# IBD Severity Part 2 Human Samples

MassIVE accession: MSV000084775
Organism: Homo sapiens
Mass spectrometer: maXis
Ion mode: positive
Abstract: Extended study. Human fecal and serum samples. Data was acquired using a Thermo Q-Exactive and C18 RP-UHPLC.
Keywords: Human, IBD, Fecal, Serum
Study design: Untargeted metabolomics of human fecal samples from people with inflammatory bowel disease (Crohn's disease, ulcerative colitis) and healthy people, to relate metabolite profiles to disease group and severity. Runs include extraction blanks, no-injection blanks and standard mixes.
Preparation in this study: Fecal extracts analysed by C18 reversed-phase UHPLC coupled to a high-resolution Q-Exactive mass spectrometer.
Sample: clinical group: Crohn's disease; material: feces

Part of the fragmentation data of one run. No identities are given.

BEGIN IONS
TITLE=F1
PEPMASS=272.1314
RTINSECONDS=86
107.0487 100
108.0513 5
115.0530 15
123.0446 9
143.0480 13
145.0640 4
161.0594 13
191.0860 7
194.0729 10
209.0953 8
END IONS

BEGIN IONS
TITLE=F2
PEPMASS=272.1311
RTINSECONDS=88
84.0813 6
107.0487 100
108.0517 10
115.0540 16
123.0439 9
133.0662 6
143.0482 26
145.0624 4
161.0592 15
194.0721 16
209.0950 10
237.0901 4
240.0748 4
255.1017 5
END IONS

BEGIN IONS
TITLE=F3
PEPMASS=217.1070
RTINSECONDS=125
91.0526 6
104.0482 17
106.0619 9
117.0551 6
118.0651 23
119.0498 8
119.0714 14
131.0464 7
133.0493 8
146.0345 8
146.0603 19
147.0428 10
147.0673 26
148.0755 36
160.0772 7
175.0596 20
176.0491 6
176.0707 26
177.0532 16
188.0450 6
188.0681 5
190.0512 6
203.0566 8
204.0611 7
205.0719 100
END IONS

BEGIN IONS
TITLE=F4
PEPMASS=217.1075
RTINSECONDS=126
84.9604 8
91.0527 10
94.0651 10
95.0721 8
104.0488 12
106.0643 7
117.0568 7
118.0641 35
119.0482 7
119.0735 20
120.0806 22
121.0897 10
130.0403 12
131.0491 7
131.0728 6
146.0590 23
147.0660 21
148.0745 47
159.0645 7
174.0566 11
175.0627 22
176.0693 21
177.0549 27
188.0430 9
188.0679 8
203.0568 27
204.0639 37
205.0737 100
END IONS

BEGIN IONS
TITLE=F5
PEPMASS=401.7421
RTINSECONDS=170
70.0650 8
72.0806 15
74.0585 9
84.0795 19
86.0956 48
129.1014 100
132.1021 8
138.0926 8
155.1184 12
173.1277 55
174.1328 8
182.1259 8
183.1116 28
197.1287 8
200.1382 63
201.1259 23
203.1399 7
211.1061 8
217.0979 7
267.1365 8
295.1258 9
311.1745 8
339.2073 7
357.2069 7
358.2003 8
375.2231 24
376.2259 8
399.1295 15
END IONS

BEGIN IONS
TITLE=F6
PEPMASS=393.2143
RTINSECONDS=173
84.0802 11
91.0558 4
110.0709 7
120.0806 6
122.0691 5
129.0692 6
129.1042 8
199.1060 5
221.1365 4
235.1103 6
240.0934 5
282.1371 5
332.1628 5
333.1028 4
333.1514 5
393.2103 100
END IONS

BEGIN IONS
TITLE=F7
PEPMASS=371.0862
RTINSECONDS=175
84.0794 5
86.0603 5
86.0951 6
109.0494 4
121.0637 4
129.0671 8
129.1036 4
151.0433 4
177.0643 4
185.1038 4
187.0052 56
188.0092 5
205.0174 95
206.0202 13
215.0592 5
215.1408 5
223.0284 100
224.0309 11
225.0306 7
241.0041 4
241.0361 49
259.0512 4
END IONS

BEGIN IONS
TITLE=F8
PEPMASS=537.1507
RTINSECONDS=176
85.0832 5
120.0787 5
162.0613 5
187.0047 11
187.1438 5
188.0178 4
197.9442 5
205.0172 64
206.0199 15
223.0280 83
224.0306 7
228.1331 5
231.0667 5
241.0378 100
242.0409 11
244.0887 4
259.0491 8
261.1311 4
281.0406 6
297.0589 5
333.0715 5
371.0790 36
372.0816 15
373.0890 7
389.0901 35
390.0972 11
403.1635 6
422.2085 5
END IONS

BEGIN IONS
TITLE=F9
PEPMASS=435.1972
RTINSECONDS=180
70.0663 40
72.0813 28
84.0428 31
84.0778 26
86.0969 26
91.0541 30
102.0553 30
107.0492 90
110.0699 25
117.0683 27
120.0799 37
144.0550 28
155.0899 29
159.0719 26
187.0749 100
196.0732 24
218.1112 26
225.1021 30
229.0891 25
259.0708 32
280.1123 25
284.1126 31
293.1201 25
306.0543 31
334.0483 24
375.1464 30
433.2036 33
435.1932 52
END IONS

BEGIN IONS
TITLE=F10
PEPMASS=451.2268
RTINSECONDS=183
70.0633 7
84.0814 7
107.0483 19
110.0969 8
120.0798 8
129.1029 6
147.0457 6
177.0564 6
185.0580 7
187.0740 54
211.0733 14
238.1569 6
241.0925 6
252.1081 7
266.1176 7
270.1085 7
279.1364 7
296.1492 7
314.9395 6
346.1396 6
348.1125 8
359.1526 7
376.1511 9
377.1598 6
393.2134 16
394.9267 6
433.2048 9
451.2202 100
END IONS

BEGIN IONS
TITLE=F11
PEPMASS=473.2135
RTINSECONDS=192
84.0793 6
129.1013 8
200.1438 4
245.0459 4
293.1250 5
398.1369 8
410.1362 6
412.1173 5
412.1620 4
427.1378 8
442.1653 100
443.1681 33
444.1708 7
473.2075 62
END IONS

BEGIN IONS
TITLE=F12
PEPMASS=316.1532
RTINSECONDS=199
84.0803 10
95.0885 9
110.0735 10
123.0431 20
130.0642 10
130.0844 23
132.0808 40
136.0394 40
142.0649 10
144.0791 26
154.0490 12
156.1367 9
159.0927 100
160.0849 11
178.0468 9
180.0996 17
211.0865 11
223.0976 12
232.0971 9
255.0695 18
256.0711 11
268.1336 11
301.1568 9
316.1538 11
END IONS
